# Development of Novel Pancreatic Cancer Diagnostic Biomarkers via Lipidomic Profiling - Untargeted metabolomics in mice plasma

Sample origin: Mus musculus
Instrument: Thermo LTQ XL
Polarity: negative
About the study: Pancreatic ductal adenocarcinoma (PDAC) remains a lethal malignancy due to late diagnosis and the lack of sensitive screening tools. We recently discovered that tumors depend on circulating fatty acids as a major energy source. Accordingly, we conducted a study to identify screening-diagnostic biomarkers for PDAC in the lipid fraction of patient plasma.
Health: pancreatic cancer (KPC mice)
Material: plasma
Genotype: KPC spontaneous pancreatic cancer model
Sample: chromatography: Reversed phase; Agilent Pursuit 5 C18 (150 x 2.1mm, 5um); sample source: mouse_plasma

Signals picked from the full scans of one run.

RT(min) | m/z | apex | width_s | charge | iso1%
3.86 | 564.3 | 2.9e6 | 5 | 1 | 29
3.86 | 554.3 | 1.4e5 | 5 | - | -
3.86 | 250.1 | 9.7e4 | 25 | - | -
3.86 | 115.6 | 6.8e4 | 5 | - | -
3.87 | 476.3 | 6.8e5 | 4 | 1 | 24
3.87 | 419.2 | 3.1e5 | 4 | - | -
3.87 | 284.2 | 3.0e5 | 4 | - | -
3.87 | 504.3 | 2.5e5 | 5 | - | -
3.87 | 279.2 | 1.9e5 | 5 | - | -
3.87 | 240.2 | 1.7e5 | 4 | - | -
3.89 | 615.3 | 1.4e5 | 3 | - | -
3.95 | 608.3 | 5.7e4 | 3 | - | -
3.95 | 542.3 | 5.7e4 | 3 | - | -
3.96 | 333.2 | 1.8e5 | 4 | - | -
3.96 | 452.3 | 9.1e4 | 3 | - | -
3.96 | 379.2 | 8.3e4 | 3 | - | -
3.98 | 257.2 | 5.0e4 | 4 | - | -
3.99 | 113.0 | 1.8e5 | 8 | - | -
4.00 | 363.2 | 8.3e4 | 3 | - | -
4.02 | 566.3 | 3.9e5 | 3 | 1 | 26
4.02 | 590.3 | 2.2e5 | 4 | - | -
4.06 | 335.2 | 4.2e5 | 4 | - | -
4.06 | 478.3 | 9.8e4 | 2 | - | -
4.08 | 540.3 | 4.7e6 | 5 | 1 | 28
4.08 | 480.3 | 4.2e5 | 5 | - | -
4.08 | 530.3 | 1.7e5 | 7 | - | -
4.08 | 376.3 | 1.5e5 | 5 | - | -
4.08 | 452.3 | 1.4e6 | 4 | 1 | 23
4.08 | 377.3 | 5.2e5 | 4 | 1 | 22
4.08 | 255.2 | 2.7e5 | 5 | - | -
4.08 | 511.3 | 1.3e5 | 4 | - | -
4.10 | 417.2 | 1.6e5 | 4 | - | -
4.10 | 433.3 | 1.3e5 | 3 | - | -
4.10 | 298.2 | 1.2e5 | 3 | - | -
4.11 | 285.2 | 1.7e5 | 39 | - | -
4.12 | 299.3 | 2.5e5 | 11 | - | -
4.13 | 297.2 | 9.1e4 | 4 | - | -
4.15 | 556.3 | 8.5e4 | 3 | - | -
4.16 | 566.3 | 1.5e6 | 5 | 1 | 28
4.16 | 506.3 | 1.0e5 | 3 | - | -
4.17 | 173.0 | 1.6e5 | 22 | - | -
4.17 | 281.2 | 1.0e5 | 3 | - | -
4.18 | 478.3 | 5.2e5 | 4 | 1 | 22
4.19 | 313.3 | 2.6e5 | 18 | - | -
4.20 | 465.3 | 4.4e6 | 7 | 1 | 29
4.20 | 604.5 | 8.6e4 | 2 | - | -
4.21 | 271.2 | 4.5e5 | 4 | - | -
4.22 | 377.3 | 1.8e5 | 4 | - | -
4.22 | 736.5 | 1.1e5 | 2 | - | -
4.24 | 298.2 | 4.7e5 | 4 | - | -
4.24 | 433.3 | 4.3e5 | 4 | 1 | 27
4.24 | 533.3 | 1.2e5 | 3 | - | -
4.25 | 493.4 | 1.6e5 | 4 | - | -
4.28 | 479.3 | 1.8e5 | 7 | - | -
4.30 | 297.2 | 7.2e4 | 2 | - | -
4.31 | 592.4 | 7.9e4 | 3 | - | -
4.32 | 447.3 | 1.4e6 | 4 | 1 | 26
4.32 | 312.3 | 1.2e6 | 4 | - | -
4.32 | 268.2 | 6.0e5 | 4 | 1 | 21
4.33 | 554.3 | 1.9e5 | 5 | - | -
4.36 | 249.0 | 7.8e4 | 2 | - | -
4.37 | 493.3 | 9.4e4 | 3 | - | -
4.38 | 526.3 | 1.2e5 | 3 | - | -
4.40 | 327.2 | 1.5e6 | 4 | 1 | 25
4.40 | 395.2 | 1.3e5 | 3 | - | -
4.40 | 283.2 | 1.2e5 | 3 | - | -
4.42 | 745.6 | 2.2e5 | 5 | 1 | 49
4.42 | 669.6 | 3.4e5 | 8 | 1 | 40
4.42 | 191.0 | 2.8e5 | 3 | - | -
4.42 | 735.6 | 1.1e5 | 5 | - | -
4.44 | 659.5 | 2.3e5 | 7 | 1 | 42
4.47 | 303.2 | 4.8e5 | 4 | - | -
4.47 | 113.0 | 3.0e5 | 16 | - | -
4.48 | 349.3 | 8.8e5 | 3 | - | -
4.48 | 351.3 | 2.9e5 | 3 | - | -
4.49 | 363.2 | 1.7e6 | 2 | - | -
4.50 | 327.3 | 3.3e5 | 12 | - | -
4.51 | 347.2 | 5.8e5 | 3 | - | -
4.51 | 299.3 | 3.5e5 | 4 | - | -
4.51 | 313.3 | 3.4e5 | 13 | - | -
4.51 | 341.3 | 3.2e5 | 11 | - | -
4.52 | 363.2 | 3.1e6 | 3 | 1 | 22
4.52 | 279.2 | 4.4e5 | 4 | - | -
4.52 | 389.2 | 2.1e5 | 4 | - | -
4.53 | 405.3 | 2.1e5 | 3 | - | -
4.54 | 568.4 | 1.5e6 | 8 | 1 | 29
4.54 | 480.3 | 1.2e6 | 4 | 1 | 24
4.54 | 461.3 | 4.0e5 | 4 | - | -
4.54 | 326.3 | 3.0e5 | 4 | - | -
4.54 | 374.2 | 2.4e5 | 7 | - | -
4.54 | 283.3 | 1.6e5 | 4 | - | -
4.54 | 282.2 | 1.5e5 | 3 | - | -
4.56 | 508.3 | 1.0e5 | 4 | - | -
4.58 | 389.3 | 1.6e5 | 3 | - | -
4.58 | 744.4 | 9.5e4 | 2 | - | -
4.59 | 205.0 | 1.1e5 | 2 | - | -
4.59 | 558.3 | 1.1e5 | 4 | - | -
4.60 | 173.0 | 2.1e5 | 8 | - | -
4.60 | 215.0 | 6.7e4 | 8 | - | -
4.61 | 465.3 | 1.2e5 | 4 | - | -
4.63 | 594.4 | 6.4e4 | 2 | - | -
4.64 | 169.0 | 1.1e5 | 10 | - | -
4.65 | 330.2 | 2.4e5 | 4 | - | -
4.68 | 461.3 | 2.0e6 | 5 | 1 | 27
4.69 | 326.3 | 1.8e6 | 5 | 1 | 21
4.71 | 299.3 | 2.7e5 | 5 | - | -
4.73 | 363.3 | 2.0e5 | 2 | - | -
4.74 | 113.0 | 4.2e5 | 5 | - | -
4.74 | 459.3 | 1.8e5 | 3 | - | -
4.75 | 377.3 | 3.5e5 | 4 | - | -
4.77 | 255.2 | 3.0e5 | 4 | - | -
4.77 | 365.2 | 2.4e5 | 6 | - | -
4.78 | 475.3 | 1.2e7 | 5 | 1 | 29
4.78 | 340.3 | 9.5e6 | 4 | 1 | 21
4.78 | 296.3 | 4.4e6 | 5 | 1 | 17
4.78 | 339.2 | 2.7e5 | 3 | - | -
4.78 | 431.3 | 2.4e5 | 4 | - | -
4.80 | 355.3 | 2.8e5 | 13 | - | -
4.80 | 327.3 | 2.5e5 | 16 | - | -
4.80 | 374.2 | 2.1e5 | 3 | - | -
4.80 | 325.3 | 1.7e5 | 2 | - | -
4.83 | 857.5 | 7.1e5 | 5 | 1 | 47
4.84 | 539.3 | 2.9e5 | 5 | - | -
4.85 | 465.3 | 7.8e5 | 5 | 1 | 26
4.85 | 404.3 | 3.2e5 | 6 | - | -
4.85 | 115.5 | 2.6e5 | 7 | - | -
4.85 | 884.5 | 2.3e5 | 5 | - | -
4.85 | 146.2 | 2.2e5 | 8 | - | -
4.85 | 93.6 | 1.7e5 | 3 | - | -
4.85 | 77.4 | 1.6e5 | 3 | - | -
4.86 | 833.5 | 2.7e5 | 4 | - | -
4.87 | 883.5 | 5.0e5 | 5 | - | -
4.87 | 115.5 | 2.2e5 | 7 | - | -
4.89 | 369.3 | 3.2e5 | 20 | - | -
4.89 | 191.0 | 3.2e5 | 3 | - | -
4.89 | 859.5 | 1.2e5 | 3 | - | -
4.90 | 341.3 | 3.8e5 | 17 | - | -
4.90 | 355.3 | 3.3e5 | 12 | - | -
4.90 | 383.4 | 2.3e5 | 19 | - | -
4.90 | 173.0 | 1.9e5 | 4 | - | -
4.90 | 283.0 | 1.6e5 | 3 | - | -
4.90 | 313.3 | 1.3e5 | 6 | - | -
4.97 | 411.3 | 4.1e5 | 5 | - | -
4.99 | 391.3 | 9.8e6 | 4 | 1 | 24
4.99 | 375.3 | 7.9e5 | 5 | 1 | 22
5.00 | 489.3 | 8.5e5 | 4 | 1 | 29
5.00 | 354.3 | 6.5e5 | 4 | - | -
5.00 | 427.3 | 2.8e5 | 6 | - | -
5.01 | 377.3 | 1.8e6 | 6 | 1 | 20
5.01 | 379.3 | 6.0e5 | 6 | - | -
5.01 | 310.3 | 2.9e5 | 6 | - | -
5.03 | 346.2 | 1.6e5 | 2 | - | -
5.04 | 551.4 | 2.7e5 | 3 | - | -
5.04 | 205.0 | 1.3e5 | 2 | - | -
5.06 | 421.3 | 2.6e5 | 3 | - | -
5.06 | 402.3 | 2.1e5 | 6 | - | -
5.07 | 417.3 | 6.1e5 | 4 | 1 | 26
5.12 | 169.0 | 1.6e5 | 7 | - | -
5.13 | 146.2 | 2.0e5 | 6 | - | -
5.14 | 115.5 | 2.7e5 | 4 | - | -
5.14 | 77.4 | 1.9e5 | 12 | - | -
5.14 | 93.6 | 1.8e5 | 5 | - | -
5.16 | 885.5 | 1.9e6 | 7 | 1 | 47
5.16 | 465.3 | 6.1e5 | 8 | 1 | 30
5.16 | 115.5 | 2.8e5 | 17 | - | -
5.16 | 146.2 | 2.5e5 | 14 | - | -
5.16 | 115.6 | 2.3e5 | 4 | - | -
5.16 | 77.4 | 2.0e5 | 6 | - | -
5.16 | 93.6 | 1.8e5 | 5 | - | -
5.16 | 115.5 | 1.8e5 | 14 | - | -
5.16 | 106.2 | 1.8e5 | 13 | - | -
5.16 | 146.3 | 1.7e5 | 5 | - | -
5.16 | 374.4 | 1.2e5 | 5 | - | -
5.16 | 77.3 | 1.8e5 | 13 | - | -
5.17 | 115.6 | 2.7e5 | 4 | - | -
5.18 | 354.3 | 1.5e6 | 5 | 1 | 21
5.18 | 93.6 | 1.8e5 | 19 | - | -
5.19 | 489.3 | 1.9e6 | 6 | 1 | 31
5.20 | 861.5 | 1.5e5 | 2 | - | -
5.23 | 337.3 | 1.4e5 | 7 | - | -
5.28 | 503.3 | 1.0e7 | 5 | 1 | 31
5.28 | 368.3 | 7.0e6 | 5 | 1 | 24
5.28 | 324.3 | 3.0e6 | 5 | 1 | 20
5.28 | 459.3 | 1.5e5 | 3 | - | -
5.29 | 77.4 | 1.7e5 | 9 | - | -
5.32 | 402.3 | 2.9e5 | 3 | - | -
5.33 | 393.2 | 2.5e5 | 3 | - | -
5.34 | 367.2 | 5.7e5 | 4 | - | -
5.35 | 341.3 | 1.3e5 | 8 | - | -
5.36 | 353.3 | 4.1e5 | 5 | - | -
5.36 | 355.3 | 2.9e5 | 11 | - | -
5.36 | 321.3 | 2.0e5 | 7 | - | -
5.37 | 383.3 | 3.4e5 | 11 | - | -
5.37 | 397.4 | 3.0e5 | 11 | - | -
5.37 | 411.4 | 2.1e5 | 10 | - | -
5.37 | 115.6 | 2.1e5 | 27 | - | -
5.37 | 393.3 | 2.1e5 | 2 | - | -
5.37 | 173.0 | 1.6e5 | 8 | - | -
5.37 | 77.4 | 1.5e5 | 2 | - | -
5.38 | 283.0 | 1.5e5 | 3 | - | -
5.39 | 247.1 | 1.5e5 | 3 | - | -
5.39 | 299.3 | 1.2e5 | 5 | - | -
5.43 | 369.3 | 3.4e5 | 10 | - | -
5.43 | 338.3 | 1.8e5 | 4 | - | -
5.45 | 425.4 | 1.3e5 | 5 | - | -
5.48 | 403.3 | 3.4e5 | 2 | - | -
5.48 | 503.3 | 1.0e6 | 4 | 1 | 30
5.49 | 368.3 | 8.2e5 | 4 | - | -
5.49 | 459.3 | 3.0e5 | 4 | - | -
5.51 | 324.3 | 2.8e5 | 4 | - | -
5.52 | 419.3 | 1.1e7 | 5 | 1 | 27
5.52 | 403.3 | 1.2e6 | 5 | 1 | 26
5.52 | 439.3 | 8.2e5 | 5 | 1 | 25
5.52 | 455.3 | 6.2e5 | 4 | - | -
5.52 | 337.3 | 2.8e5 | 6 | - | -
5.52 | 441.3 | 2.6e5 | 4 | - | -
5.52 | 457.3 | 1.9e5 | 3 | - | -
5.53 | 487.3 | 2.3e5 | 6 | - | -
5.53 | 370.3 | 1.6e5 | 4 | - | -
5.55 | 352.3 | 2.3e5 | 6 | - | -
5.56 | 579.4 | 4.4e5 | 5 | 1 | 35
5.57 | 386.3 | 1.3e5 | 3 | - | -
5.57 | 405.3 | 1.2e5 | 2 | - | -
5.59 | 449.3 | 3.7e5 | 4 | 1 | 25
5.64 | 481.3 | 1.6e5 | 5 | - | -
5.64 | 313.3 | 6.3e4 | 6 | - | -
5.65 | 445.3 | 3.2e6 | 4 | 1 | 27
5.65 | 369.3 | 1.2e5 | 12 | - | -
5.65 | 397.4 | 1.2e5 | 22 | - | -
5.65 | 411.4 | 1.1e5 | 25 | - | -
5.65 | 425.4 | 8.5e4 | 26 | - | -
5.65 | 257.2 | 5.6e4 | 46 | - | -
5.67 | 146.2 | 8.2e4 | 32 | - | -
5.67 | 383.4 | 1.3e5 | 20 | - | -
5.68 | 402.3 | 1.7e5 | 4 | - | -
5.69 | 433.3 | 2.5e5 | 5 | 1 | 31
5.71 | 686.5 | 1.1e5 | 3 | - | -
5.71 | 77.3 | 6.7e4 | 4 | - | -
5.71 | 93.6 | 6.1e4 | 5 | - | -
5.73 | 885.5 | 1.1e5 | 9 | - | -
5.74 | 419.3 | 1.2e5 | 5 | - | -
5.74 | 313.3 | 6.1e4 | 3 | - | -
5.75 | 355.3 | 6.8e4 | 13 | - | -
5.75 | 271.2 | 5.9e4 | 6 | - | -
5.77 | 352.3 | 1.0e6 | 5 | 1 | 21
5.78 | 487.3 | 6.6e5 | 5 | 1 | 29
5.81 | 338.3 | 8.3e5 | 4 | 1 | 21
5.81 | 473.3 | 5.7e5 | 4 | 1 | 25
5.82 | 531.4 | 1.1e5 | 4 | - | -
5.83 | 324.3 | 1.0e5 | 4 | - | -
5.83 | 396.3 | 8.0e4 | 3 | - | -
5.86 | 313.3 | 6.1e4 | 13 | - | -
5.86 | 299.3 | 5.9e4 | 38 | - | -
5.87 | 439.4 | 7.7e4 | 29 | - | -
5.87 | 271.2 | 4.8e4 | 16 | - | -
5.88 | 327.3 | 5.3e4 | 5 | - | -
5.88 | 243.2 | 5.3e4 | 12 | - | -
5.93 | 533.3 | 7.7e4 | 4 | - | -
5.94 | 719.6 | 2.2e5 | 5 | 1 | 49
5.94 | 729.6 | 2.2e5 | 5 | 1 | 40
5.94 | 398.3 | 1.6e5 | 4 | - | -
5.94 | 778.6 | 6.7e4 | 4 | - | -
5.94 | 139.0 | 5.4e4 | 18 | - | -
5.95 | 181.0 | 3.7e4 | 7 | - | -
5.97 | 709.6 | 5.4e4 | 4 | - | -
5.98 | 699.6 | 8.8e4 | 5 | - | -
6.03 | 113.0 | 2.0e5 | 47 | - | -
6.03 | 249.0 | 6.5e4 | 16 | - | -
6.04 | 366.3 | 1.8e5 | 5 | - | -
6.04 | 501.3 | 1.6e5 | 5 | 1 | 33
6.04 | 467.3 | 9.3e4 | 16 | - | -
6.05 | 414.3 | 1.6e5 | 5 | - | -
6.05 | 525.3 | 5.8e4 | 2 | - | -
6.06 | 370.3 | 5.1e4 | 3 | - | -
6.07 | 653.6 | 2.0e5 | 6 | 1 | 40
6.07 | 643.6 | 1.9e5 | 6 | 1 | 45
6.12 | 607.4 | 9.8e4 | 5 | - | -
6.14 | 313.3 | 4.0e4 | 17 | - | -
6.15 | 380.4 | 5.2e5 | 6 | 1 | 27
6.15 | 515.4 | 3.6e5 | 6 | 1 | 30
6.15 | 398.3 | 3.3e5 | 5 | 1 | 19
6.15 | 533.3 | 1.5e5 | 5 | - | -
6.19 | 414.3 | 1.9e5 | 5 | 1 | 29
6.19 | 370.3 | 6.8e4 | 3 | - | -
6.20 | 549.3 | 1.0e5 | 6 | - | -
6.20 | 745.5 | 7.6e4 | 7 | - | -
6.20 | 243.2 | 4.7e4 | 22 | - | -
6.26 | 366.3 | 1.7e5 | 5 | 1 | 23
6.26 | 501.3 | 1.4e5 | 5 | 1 | 32
6.27 | 77.3 | 2.7e4 | 4 | - | -
6.27 | 93.6 | 2.6e4 | 4 | - | -
6.32 | 760.6 | 3.9e4 | 3 | - | -
6.33 | 173.1 | 5.5e4 | 19 | - | -
6.33 | 201.1 | 3.4e4 | 10 | - | -
6.33 | 439.4 | 2.9e4 | 6 | - | -
6.33 | 157.0 | 2.8e4 | 5 | - | -
6.38 | 733.5 | 3.9e4 | 4 | - | -
6.43 | 336.4 | 3.4e4 | 3 | - | -
6.44 | 380.4 | 1.1e6 | 5 | 1 | 25
6.44 | 515.4 | 7.8e5 | 5 | 1 | 34
6.44 | 93.6 | 2.6e4 | 3 | - | -
6.46 | 744.6 | 1.9e5 | 6 | 1 | 42
6.46 | 115.5 | 4.5e4 | 33 | - | -
6.47 | 800.5 | 5.1e4 | 8 | - | -
6.50 | 239.1 | 2.8e4 | 48 | - | -
6.53 | 173.1 | 3.6e4 | 19 | - | -
6.55 | 173.0 | 2.8e5 | 30 | - | -
6.55 | 850.6 | 3.8e4 | 5 | - | -
6.55 | 271.2 | 2.6e4 | 17 | - | -
6.55 | 257.2 | 2.4e4 | 19 | - | -
6.55 | 299.3 | 2.4e4 | 17 | - | -
6.56 | 229.2 | 3.1e4 | 17 | - | -
6.56 | 243.2 | 2.7e4 | 13 | - | -
6.58 | 285.2 | 2.3e4 | 15 | - | -
6.59 | 138.0 | 3.0e4 | 13 | - | -
6.59 | 77.3 | 2.9e4 | 4 | - | -
6.60 | 250.1 | 7.4e4 | 76 | - | -
6.60 | 201.0 | 2.7e4 | 11 | - | -
6.63 | 826.6 | 6.5e4 | 6 | 1 | 51
6.67 | 193.0 | 3.5e4 | 18 | - | -
6.68 | 487.4 | 2.1e4 | 3 | - | -
6.69 | 160.9 | 3.2e4 | 24 | - | -
6.72 | 411.4 | 2.3e4 | 3 | - | -
6.74 | 115.5 | 3.7e4 | 5 | - | -
6.75 | 747.6 | 1.7e5 | 5 | 1 | 46
6.82 | 175.0 | 7.3e4 | 29 | - | -
6.82 | 850.6 | 5.3e4 | 8 | 1 | 60
6.83 | 103.0 | 1.4e5 | 20 | - | -
6.83 | 187.0 | 1.2e5 | 18 | - | -
6.83 | 513.3 | 4.1e4 | 7 | - | -
6.83 | 207.0 | 3.5e4 | 17 | - | -
6.84 | 539.3 | 2.4e4 | 5 | - | -
6.87 | 762.5 | 3.9e4 | 6 | 1 | 54
6.91 | 138.0 | 2.0e4 | 25 | - | -
6.93 | 582.5 | 1.9e5 | 6 | 1 | 35
6.93 | 356.3 | 4.0e4 | 5 | - | -
6.93 | 661.4 | 1.9e4 | 3 | - | -
6.93 | 536.5 | 1.9e4 | 4 | - | -
6.97 | 826.6 | 7.0e4 | 7 | 1 | 48
7.01 | 738.5 | 2.8e4 | 5 | - | -
7.10 | 802.6 | 8.2e4 | 11 | 1 | 45
7.10 | 764.5 | 1.8e4 | 4 | - | -
7.10 | 77.3 | 1.4e4 | 6 | - | -
7.10 | 93.6 | 1.3e4 | 5 | - | -
7.14 | 714.5 | 2.1e4 | 6 | - | -
7.23 | 115.5 | 2.4e4 | 13 | - | -
7.25 | 187.0 | 1.2e5 | 7 | - | -
7.25 | 207.0 | 3.9e4 | 5 | - | -
7.26 | 175.0 | 1.1e5 | 6 | - | -
7.28 | 160.9 | 6.2e4 | 3 | - | -
7.29 | 173.0 | 4.1e5 | 6 | - | -
7.29 | 193.0 | 5.8e4 | 3 | - | -
7.29 | 173.1 | 5.4e4 | 3 | - | -
7.29 | 153.0 | 4.6e4 | 5 | - | -
7.30 | 111.0 | 5.0e4 | 9 | - | -
7.32 | 746.5 | 8.6e4 | 8 | - | -
7.33 | 521.3 | 1.2e5 | 4 | - | -
7.33 | 495.3 | 5.7e5 | 8 | - | -
7.33 | 772.5 | 1.5e5 | 5 | - | -
7.34 | 113.0 | 2.5e5 | 7 | - | -
7.34 | 411.4 | 9.9e4 | 5 | - | -
7.36 | 257.2 | 1.1e5 | 10 | - | -
7.36 | 243.2 | 1.0e5 | 11 | - | -
7.37 | 470.3 | 1.9e5 | 8 | - | -
7.37 | 496.3 | 1.6e5 | 9 | - | -
7.37 | 271.2 | 1.4e5 | 10 | - | -
7.37 | 439.4 | 1.1e5 | 10 | - | -
7.37 | 229.2 | 9.2e4 | 6 | - | -
7.37 | 383.4 | 8.5e4 | 3 | - | -
7.39 | 115.5 | 2.5e5 | 4 | - | -
7.39 | 146.2 | 1.3e5 | 7 | - | -
7.40 | 722.5 | 1.4e6 | 5 | 1 | 45
7.40 | 469.3 | 5.9e5 | 8 | - | -
7.40 | 303.2 | 1.6e5 | 5 | - | -
7.40 | 369.3 | 8.9e4 | 9 | - | -
7.41 | 115.5 | 2.1e5 | 6 | - | -
7.41 | 215.0 | 1.5e5 | 11 | - | -
7.41 | 515.4 | 1.4e5 | 5 | - | -
7.41 | 285.2 | 1.4e5 | 10 | - | -
7.41 | 313.3 | 1.3e5 | 10 | - | -
7.41 | 453.4 | 1.1e5 | 10 | - | -
7.41 | 355.3 | 1.0e5 | 10 | - | -
7.42 | 748.5 | 3.1e5 | 5 | 1 | 46
7.42 | 299.3 | 1.6e5 | 10 | - | -
7.42 | 327.3 | 1.4e5 | 10 | - | -
7.42 | 341.3 | 1.1e5 | 10 | - | -
7.45 | 139.0 | 6.0e4 | 4 | - | -
7.57 | 113.0 | 5.2e4 | 11 | - | -
7.60 | 816.6 | 2.9e4 | 5 | - | -
7.60 | 812.6 | 2.4e4 | 4 | - | -
7.61 | 173.1 | 3.2e4 | 12 | - | -
7.63 | 138.0 | 2.3e4 | 39 | - | -
7.64 | 669.6 | 2.0e4 | 10 | - | -
7.68 | 778.6 | 3.6e4 | 5 | - | -
7.71 | 878.6 | 2.0e4 | 6 | - | -
7.82 | 804.6 | 6.3e4 | 9 | 1 | 47
7.82 | 207.0 | 4.2e4 | 24 | - | -
7.82 | 145.0 | 1.7e4 | 21 | - | -
7.82 | 669.6 | 1.6e4 | 9 | - | -
7.89 | 855.6 | 2.7e4 | 9 | - | -
